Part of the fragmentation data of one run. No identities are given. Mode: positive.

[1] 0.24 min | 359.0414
(114.890) 31, (199.989) 32, (204.022) 73, (257.045) 36, (269.046) 275
(270.054) 34, (287.061) 28, (301.033) 54, (315.057) 50, (359.042) 1000

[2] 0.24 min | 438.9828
(80.948) 54, (82.947) 55, (140.903) 76, (214.894) 58, (225.031) 54
(381.021) 229, (396.991) 77, (398.994) 69, (403.006) 1000, (404.014) 226

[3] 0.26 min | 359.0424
(199.990) 52, (204.020) 33, (255.031) 36, (257.049) 41, (269.046) 237
(270.053) 25, (287.058) 33, (301.035) 49, (315.046) 20, (359.043) 1000

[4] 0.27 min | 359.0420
(199.987) 75, (204.021) 40, (255.030) 34, (257.048) 25, (269.047) 189
(270.048) 35, (287.058) 44, (301.036) 63, (315.053) 24, (359.043) 1000

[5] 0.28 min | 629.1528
(315.075) 130, (337.060) 1000, (338.063) 128, (629.154) 104

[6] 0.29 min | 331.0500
(183.049) 53, (211.997) 56, (213.054) 64, (225.029) 54, (243.062) 124
(261.077) 72, (269.042) 121, (287.054) 136, (305.064) 220, (331.053) 1000

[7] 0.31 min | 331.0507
(138.098) 62, (203.048) 130, (207.042) 165, (225.049) 114, (243.063) 125
(261.065) 56, (287.053) 219, (305.064) 186, (306.073) 80, (331.052) 1000

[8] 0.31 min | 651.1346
(315.079) 1000, (316.083) 155, (359.042) 513, (360.043) 64, (651.136) 280

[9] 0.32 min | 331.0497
(135.003) 57, (143.996) 60, (146.010) 91, (181.063) 109, (243.065) 96
(258.979) 60, (276.954) 63, (287.054) 190, (305.064) 259, (331.052) 1000

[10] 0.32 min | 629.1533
(315.078) 117, (337.061) 1000, (338.064) 103

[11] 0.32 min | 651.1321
(269.045) 123, (315.080) 1000, (316.084) 83, (359.042) 526, (360.043) 45
(361.043) 41, (651.137) 219

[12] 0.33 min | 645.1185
(353.030) 1000, (354.029) 106, (355.038) 54, (371.036) 47, (645.120) 231

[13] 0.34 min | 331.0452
(179.049) 101, (203.002) 91, (203.052) 173, (204.997) 95, (225.061) 123
(261.076) 183, (269.049) 189, (287.052) 220, (305.058) 218, (331.048) 1000

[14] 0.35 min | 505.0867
(279.052) 104, (287.972) 88, (336.026) 91, (337.062) 1000, (338.056) 152
(353.023) 88, (357.042) 96, (361.869) 88, (375.018) 152, (381.020) 88

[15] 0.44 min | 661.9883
(176.062) 154, (203.048) 97, (315.075) 354, (375.015) 201, (448.985) 110
(528.109) 103, (555.103) 107, (622.024) 172, (659.991) 1000, (661.990) 216

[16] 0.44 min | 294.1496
(132.064) 288, (160.059) 1000, (161.067) 64

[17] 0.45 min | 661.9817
(203.048) 148, (369.014) 132, (500.864) 109, (516.675) 109, (540.494) 109
(591.949) 122, (622.033) 122, (625.056) 109, (659.988) 1000, (661.978) 199

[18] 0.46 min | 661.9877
(204.062) 98, (231.026) 70, (310.918) 60, (359.049) 60, (381.023) 67
(481.953) 84, (574.949) 72, (602.021) 74, (622.048) 130, (659.981) 1000

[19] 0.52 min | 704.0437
(84.908) 79, (203.048) 81, (315.078) 92, (359.033) 113, (585.876) 79
(591.390) 92, (602.027) 92, (643.844) 90, (644.007) 1000, (645.023) 132

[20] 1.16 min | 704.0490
(80.946) 41, (83.022) 53, (530.843) 54, (644.012) 1000, (645.010) 155

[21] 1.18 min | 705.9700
(644.009) 1000, (645.009) 205, (646.015) 50

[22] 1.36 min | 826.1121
(188.066) 428, (195.909) 76, (205.098) 261, (249.069) 92, (268.921) 70
(476.982) 70, (622.030) 1000, (623.033) 224, (644.013) 183, (750.370) 73

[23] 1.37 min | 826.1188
(205.098) 221, (206.102) 85, (233.923) 67, (269.995) 69, (467.073) 73
(540.012) 71, (621.756) 75, (622.029) 1000, (623.028) 166, (718.697) 77

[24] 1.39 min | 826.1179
(188.068) 255, (205.094) 431, (206.096) 162, (429.983) 78, (622.031) 1000
(623.030) 235, (644.015) 100, (681.788) 89, (724.390) 68, (764.781) 73

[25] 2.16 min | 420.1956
(184.980) 122, (244.167) 198, (254.930) 122, (309.090) 103, (337.108) 70
(345.820) 70, (368.401) 85, (377.018) 73, (377.087) 94, (420.202) 1000

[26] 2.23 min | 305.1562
(113.027) 833, (162.017) 714, (242.840) 500, (244.901) 619, (303.141) 1000

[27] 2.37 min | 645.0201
(135.005) 354, (200.949) 276, (314.971) 236, (475.858) 370, (491.946) 205
(531.026) 213, (601.769) 315, (604.936) 189, (625.978) 339, (645.015) 1000

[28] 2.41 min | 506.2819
(129.104) 251, (131.088) 158, (159.087) 222, (173.128) 161, (175.118) 301
(416.232) 163, (488.318) 225, (501.783) 239, (502.293) 155, (506.285) 1000

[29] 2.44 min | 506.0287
(84.043) 585, (157.108) 631, (159.090) 708, (175.117) 831, (323.688) 631
(328.869) 677, (407.233) 1000, (416.501) 800, (501.523) 800, (502.028) 754

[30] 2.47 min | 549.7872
(106.019) 66, (110.067) 409, (131.074) 60, (159.086) 132, (175.120) 61
(296.151) 80, (324.145) 83, (415.745) 58, (485.781) 61, (549.789) 1000

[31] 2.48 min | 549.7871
(110.072) 174, (159.086) 93, (175.114) 150, (208.921) 105, (296.148) 147
(324.145) 99, (326.160) 69, (449.229) 73, (532.282) 72, (549.788) 1000

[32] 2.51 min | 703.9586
(143.084) 53, (186.075) 44, (204.085) 126, (216.082) 44, (449.261) 47
(469.893) 45, (641.019) 44, (644.011) 1000, (645.011) 138, (661.944) 44

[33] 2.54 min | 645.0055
(233.098) 500, (266.981) 450, (341.210) 567, (352.852) 616, (382.788) 500
(392.874) 483, (418.241) 616, (468.254) 533, (540.824) 567, (643.344) 1000

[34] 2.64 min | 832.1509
(177.049) 98, (207.098) 98, (211.129) 1000, (212.129) 156, (348.951) 92
(384.902) 84, (643.998) 227, (722.874) 92, (750.348) 90, (827.986) 90

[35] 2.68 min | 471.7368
(86.095) 1000, (94.033) 122, (110.071) 135, (132.101) 557, (173.122) 135
(201.120) 140, (245.190) 148, (296.150) 188, (324.143) 275, (397.195) 272

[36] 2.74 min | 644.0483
(83.019) 755, (252.900) 667, (287.153) 623, (411.084) 533, (471.838) 578
(496.901) 800, (534.937) 645, (549.861) 755, (563.937) 1000, (639.593) 533

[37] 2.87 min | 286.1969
(85.027) 294, (90.975) 48, (155.059) 78, (169.908) 64, (227.123) 193
(231.047) 78, (247.070) 78, (264.010) 80, (286.200) 1000

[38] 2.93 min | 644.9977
(388.851) 707, (510.151) 731, (548.885) 829, (558.754) 1000, (560.881) 756
(563.129) 805, (571.906) 853, (582.744) 902, (587.251) 878, (642.868) 805

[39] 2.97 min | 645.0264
(224.926) 529, (270.155) 412, (374.095) 588, (377.078) 691, (471.007) 544
(552.567) 471, (564.857) 412, (600.951) 544, (621.898) 1000, (635.315) 412

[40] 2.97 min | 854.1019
(216.917) 102, (233.078) 1000, (234.077) 130, (238.112) 69, (251.186) 75
(469.970) 69, (644.011) 113, (697.732) 69, (729.524) 75, (851.009) 80

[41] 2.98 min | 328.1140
(80.949) 513, (160.073) 434, (169.076) 368, (180.181) 487, (269.131) 434
(278.993) 289, (285.270) 394, (295.137) 1000, (296.134) 237, (313.093) 276

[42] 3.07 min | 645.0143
(143.055) 903, (244.941) 830, (304.887) 805, (343.908) 976, (484.946) 927
(505.887) 805, (520.602) 903, (523.932) 830, (536.905) 854, (543.854) 1000

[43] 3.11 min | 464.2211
(177.035) 146, (204.077) 142, (209.104) 113, (223.116) 113, (285.061) 195
(297.129) 166, (299.132) 129, (342.978) 109, (343.040) 103, (464.221) 1000

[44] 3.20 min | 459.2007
(225.118) 87, (252.112) 77, (283.170) 1000, (284.170) 134, (285.173) 124
(318.131) 80, (332.948) 80, (366.940) 117, (371.961) 94, (459.195) 110

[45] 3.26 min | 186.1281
(77.004) 114, (84.089) 153, (93.037) 75, (101.983) 123, (107.051) 123
(127.094) 331, (133.977) 130, (145.102) 244, (163.114) 1000, (181.123) 146

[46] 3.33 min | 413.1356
(142.937) 1000, (144.938) 117, (153.998) 61, (160.946) 66, (171.173) 63
(292.799) 57, (317.985) 106, (339.102) 68, (395.207) 66, (413.133) 83

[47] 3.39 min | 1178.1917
(186.077) 203, (197.043) 207, (204.084) 393, (274.092) 1000, (292.094) 234
(1141.973) 200, (1148.715) 259, (1153.863) 224, (1171.974) 269, (1172.847) 224

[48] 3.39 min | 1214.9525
(186.075) 281, (204.085) 330, (274.091) 1000, (292.099) 489, (1045.698) 177
(1064.484) 214, (1178.563) 180, (1179.053) 223, (1189.114) 190, (1214.969) 333

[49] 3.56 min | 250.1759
(123.113) 90, (250.175) 1000

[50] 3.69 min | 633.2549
(205.103) 97, (217.093) 91, (245.140) 111, (299.137) 176, (305.822) 94
(517.051) 88, (545.126) 105, (552.113) 97, (595.187) 114, (633.258) 1000

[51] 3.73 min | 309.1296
(127.075) 43, (155.068) 46, (234.120) 39, (243.777) 25, (285.989) 41
(293.078) 50, (303.927) 46, (305.032) 41, (307.182) 119, (309.130) 1000

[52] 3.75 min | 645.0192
(90.976) 795, (238.124) 744, (327.023) 872, (406.823) 744, (432.752) 872
(520.991) 948, (526.734) 744, (540.596) 872, (585.140) 820, (624.059) 1000

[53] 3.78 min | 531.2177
(309.181) 126, (311.191) 58, (315.966) 58, (355.186) 418, (356.180) 56
(416.959) 65, (443.206) 58, (472.296) 73, (485.218) 87, (531.224) 1000

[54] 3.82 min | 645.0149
(399.979) 739, (406.016) 652, (412.886) 978, (503.998) 739, (509.266) 696
(540.927) 652, (541.274) 652, (548.080) 761, (551.196) 609, (645.023) 1000

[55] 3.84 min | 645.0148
(154.021) 750, (160.114) 775, (272.115) 1000, (519.881) 775, (520.961) 875
(536.979) 850, (575.030) 875, (599.033) 725, (609.161) 875, (640.038) 900

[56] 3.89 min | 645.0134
(300.188) 321, (313.821) 444, (368.824) 358, (396.937) 556, (537.111) 420
(550.678) 346, (590.625) 333, (641.964) 420, (642.969) 383, (645.010) 1000

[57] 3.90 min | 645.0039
(260.941) 975, (301.142) 780, (376.996) 927, (413.154) 829, (443.004) 829
(468.849) 951, (496.130) 975, (557.049) 1000, (600.015) 780, (645.009) 854

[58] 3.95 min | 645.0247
(90.970) 525, (281.033) 559, (376.762) 610, (444.354) 695, (495.779) 1000
(526.932) 678, (527.726) 627, (542.769) 542, (580.002) 542, (636.952) 576

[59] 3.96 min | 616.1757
(171.962) 248, (227.075) 356, (229.921) 362, (264.928) 369, (403.315) 255
(413.976) 342, (422.828) 248, (500.414) 369, (540.006) 248, (616.184) 1000

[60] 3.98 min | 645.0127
(176.879) 538, (308.924) 492, (354.920) 415, (455.208) 554, (496.607) 461
(541.033) 507, (559.450) 492, (607.194) 569, (642.963) 538, (645.009) 1000

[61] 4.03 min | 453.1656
(80.947) 112, (122.061) 133, (213.001) 112, (274.913) 116, (280.859) 116
(294.788) 112, (381.032) 173, (413.311) 112, (451.192) 139, (453.164) 1000

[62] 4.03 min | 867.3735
(218.984) 82, (426.775) 67, (437.191) 131, (453.169) 1000, (454.183) 333
(455.171) 173, (456.161) 70, (585.026) 61, (703.118) 68, (827.515) 106

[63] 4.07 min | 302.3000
(224.112) 50, (248.806) 79, (260.876) 120, (262.906) 82, (266.967) 101
(302.302) 1000

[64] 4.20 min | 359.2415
(80.946) 107, (129.073) 95, (132.985) 101, (141.091) 83, (166.942) 92
(244.902) 107, (249.118) 74, (296.799) 107, (297.831) 59, (359.240) 1000

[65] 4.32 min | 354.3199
(77.005) 163, (80.947) 166, (131.087) 177, (158.960) 124, (313.293) 399
(331.302) 1000, (332.307) 268, (349.313) 140, (352.222) 211, (354.316) 204

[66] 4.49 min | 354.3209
(80.940) 99, (99.064) 115, (118.078) 121, (178.891) 102, (197.023) 121
(296.279) 115, (324.141) 112, (331.268) 182, (331.301) 1000, (332.306) 109

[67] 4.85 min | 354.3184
(131.086) 164, (141.110) 129, (147.080) 138, (295.278) 320, (313.290) 466
(331.299) 1000, (332.298) 179, (333.705) 135, (335.291) 141, (354.319) 481

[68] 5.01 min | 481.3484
(123.115) 123, (165.924) 95, (237.111) 161, (337.230) 95, (339.247) 92
(339.270) 179, (421.166) 120, (429.339) 97, (479.327) 108, (481.348) 1000

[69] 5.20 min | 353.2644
(113.076) 89, (131.093) 67, (147.082) 68, (149.098) 78, (313.294) 142
(314.286) 52, (331.303) 520, (332.307) 68, (349.305) 124, (353.264) 1000

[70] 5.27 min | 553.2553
(76.041) 93, (148.100) 95, (332.861) 103, (359.156) 98, (361.245) 98
(371.098) 123, (508.317) 103, (550.634) 573, (551.647) 234, (553.258) 1000

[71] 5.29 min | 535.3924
(139.033) 152, (319.218) 128, (337.237) 240, (339.249) 412, (497.293) 132
(501.390) 466, (503.432) 169, (533.306) 159, (533.381) 615, (535.398) 1000

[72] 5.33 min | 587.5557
(125.130) 70, (133.105) 61, (217.117) 59, (254.155) 64, (349.175) 61
(373.228) 88, (379.172) 75, (522.289) 73, (549.303) 71, (587.552) 1000

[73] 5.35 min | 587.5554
(303.070) 811, (353.289) 919, (401.204) 865, (432.255) 784, (473.153) 784
(494.187) 865, (544.261) 865, (573.439) 865, (585.370) 1000, (585.997) 946

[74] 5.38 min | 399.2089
(80.946) 140, (141.039) 203, (196.859) 102, (300.134) 95, (326.652) 108
(359.165) 98, (384.330) 117, (387.026) 130, (390.462) 92, (399.209) 1000

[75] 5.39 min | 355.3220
(113.077) 122, (117.073) 282, (131.088) 182, (145.105) 100, (155.123) 108
(313.289) 217, (314.302) 154, (331.302) 1000, (332.308) 366, (355.324) 152

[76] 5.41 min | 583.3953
(166.088) 312, (251.125) 312, (299.136) 541, (303.144) 312, (359.205) 394
(373.862) 312, (379.280) 358, (427.144) 404, (547.303) 496, (565.380) 1000

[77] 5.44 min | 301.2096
(96.086) 23, (112.117) 25, (253.173) 27, (257.253) 24, (258.249) 105
(259.250) 69, (259.843) 38, (276.258) 32, (277.258) 26, (301.210) 1000

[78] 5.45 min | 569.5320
(127.093) 27, (281.290) 28, (282.278) 23, (311.309) 48, (313.281) 27
(375.357) 31, (551.519) 43, (552.521) 46, (567.386) 37, (569.531) 1000

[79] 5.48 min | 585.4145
(254.820) 228, (361.231) 721, (362.164) 289, (362.236) 228, (363.248) 254
(371.111) 188, (547.350) 178, (567.396) 218, (583.402) 467, (585.413) 1000

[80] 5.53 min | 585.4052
(237.090) 135, (267.938) 124, (361.234) 1000, (361.415) 143, (404.972) 128
(417.270) 128, (524.912) 128, (525.311) 128, (567.398) 312, (585.412) 695

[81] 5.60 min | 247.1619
(85.105) 79, (124.087) 1000, (125.087) 90, (127.049) 74, (147.971) 90
(164.149) 74, (203.144) 104, (212.144) 104, (221.144) 46, (230.138) 55

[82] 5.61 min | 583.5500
(165.048) 207, (249.139) 180, (257.095) 126, (314.761) 158, (324.967) 176
(361.222) 234, (388.317) 189, (524.395) 126, (549.348) 158, (583.549) 1000

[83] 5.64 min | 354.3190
(95.018) 75, (147.080) 135, (230.138) 79, (295.275) 154, (313.284) 270
(314.287) 120, (331.305) 1000, (332.307) 443, (349.310) 231, (354.317) 708

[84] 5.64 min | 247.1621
(80.946) 61, (124.086) 1000, (125.087) 177, (148.084) 132, (181.878) 99
(189.119) 50, (193.116) 63, (194.124) 82, (247.165) 76

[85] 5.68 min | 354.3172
(77.003) 148, (113.076) 153, (117.070) 356, (148.086) 170, (295.275) 337
(314.292) 245, (331.304) 1000, (332.314) 334, (349.326) 203, (354.320) 607

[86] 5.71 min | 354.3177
(77.004) 142, (80.949) 156, (111.114) 128, (131.086) 177, (135.080) 120
(295.276) 215, (313.289) 250, (331.300) 1000, (332.301) 146, (354.318) 415

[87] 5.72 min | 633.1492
(297.083) 27, (301.048) 36, (355.068) 45, (356.951) 31, (357.061) 51
(371.099) 85, (372.095) 36, (373.084) 45, (456.796) 28, (633.152) 1000

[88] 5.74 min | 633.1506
(223.068) 23, (224.065) 32, (225.064) 33, (357.068) 53, (358.062) 24
(371.096) 29, (372.101) 40, (373.098) 73, (447.123) 46, (633.151) 1000

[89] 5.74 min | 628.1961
(223.062) 350, (285.005) 198, (297.082) 265, (299.058) 218, (355.067) 1000
(356.070) 407, (357.065) 211, (371.103) 445, (372.099) 266, (429.091) 195

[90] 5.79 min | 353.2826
(83.023) 198, (93.035) 142, (111.062) 262, (113.078) 157, (282.830) 142
(295.292) 150, (308.905) 210, (313.294) 146, (331.303) 1000, (332.307) 240

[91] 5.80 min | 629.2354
(124.042) 91, (157.014) 89, (223.067) 108, (297.079) 102, (331.101) 1000
(332.106) 382, (343.092) 200, (571.351) 87, (616.479) 111, (629.235) 701

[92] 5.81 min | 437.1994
(80.947) 869, (195.000) 787, (211.096) 639, (273.231) 410, (341.236) 557
(381.271) 443, (403.820) 410, (435.206) 557, (435.333) 984, (435.385) 1000

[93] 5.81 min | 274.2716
(235.127) 70, (255.244) 116, (257.261) 57, (274.273) 1000

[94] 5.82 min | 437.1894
(82.942) 71, (109.062) 81, (174.178) 60, (193.069) 69, (308.926) 83
(309.169) 67, (435.136) 67, (435.186) 116, (435.230) 164, (437.192) 1000

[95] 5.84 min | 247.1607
(83.065) 67, (124.086) 1000, (125.090) 224, (148.086) 57, (165.109) 87
(189.108) 51, (206.137) 66, (213.013) 66, (213.145) 54, (247.165) 294

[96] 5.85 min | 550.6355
(123.039) 569, (163.107) 600, (232.127) 631, (268.875) 523, (298.337) 738
(374.851) 646, (504.756) 539, (521.098) 539, (547.334) 523, (548.434) 1000

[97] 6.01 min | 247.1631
(93.983) 49, (124.086) 1000, (125.088) 45, (148.087) 46, (247.165) 106

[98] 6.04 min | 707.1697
(149.039) 20, (225.044) 19, (297.075) 19, (301.057) 49, (356.067) 51
(357.062) 40, (373.096) 22, (447.111) 19, (644.028) 21, (707.170) 1000

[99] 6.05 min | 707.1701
(223.066) 13, (299.061) 21, (357.066) 27, (371.096) 25, (372.098) 30
(373.100) 38, (374.103) 14, (396.832) 14, (447.117) 32, (707.169) 1000

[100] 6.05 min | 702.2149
(223.061) 462, (224.062) 228, (267.000) 224, (355.068) 1000, (359.026) 316
(371.102) 483, (372.102) 523, (373.104) 226, (429.088) 417, (445.119) 519

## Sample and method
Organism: Homo sapiens
Instrument: maXis
Study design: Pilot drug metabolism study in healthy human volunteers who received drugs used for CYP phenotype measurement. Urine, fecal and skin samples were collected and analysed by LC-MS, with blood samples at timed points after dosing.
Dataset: DrugMetabolism
